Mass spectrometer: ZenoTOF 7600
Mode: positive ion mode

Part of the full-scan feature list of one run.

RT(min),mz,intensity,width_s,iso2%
5.13,785.417,5.8e2,1,-
5.13,1077.139,3.8e2,2,-
5.13,754.451,3.3e2,1,-
5.13,1523.400,1.7e2,1,-
5.13,1370.637,6.4e2,1,-
5.13,1159.842,4.6e2,1,-
5.13,1077.068,4.5e2,1,-
5.13,1160.226,3.8e2,1,-
5.13,1371.174,2.8e2,1,-
5.13,754.351,1.9e2,1,-
5.13,942.686,5.0e2,1,-
5.13,1160.071,3.8e2,1,-
5.13,828.886,3.7e2,1,-
5.13,1863.978,1.7e2,1,-
5.14,746.295,6.8e2,1,-
5.14,794.366,5.4e2,1,-
5.14,1674.212,5.3e2,2,-
5.14,1370.447,4.0e2,1,-
5.14,871.431,3.8e2,2,-
5.14,1692.551,1.7e2,2,-
5.14,1076.637,1.7e2,1,-
5.14,794.054,7.3e2,1,-
5.14,746.198,2.5e2,1,-
5.14,1148.146,1.8e2,1,-
5.14,765.853,1.6e3,5,-
5.14,1370.170,6.9e2,1,-
5.14,1506.783,5.0e2,1,-
5.14,1077.353,2.8e2,1,-
5.15,1147.916,2.6e2,1,-
5.15,754.450,3.7e2,1,-
5.15,766.855,3.1e2,3,-
5.15,1355.079,2.9e2,1,-
5.15,951.950,2.9e2,3,-
5.16,951.449,5.1e2,3,-
5.16,838.054,4.4e2,1,-
5.16,793.999,3.6e2,1,-
5.16,1523.696,2.1e2,1,-
5.16,1005.600,6.8e2,1,-
5.16,1159.610,5.0e2,2,-
5.16,942.620,4.3e2,1,-
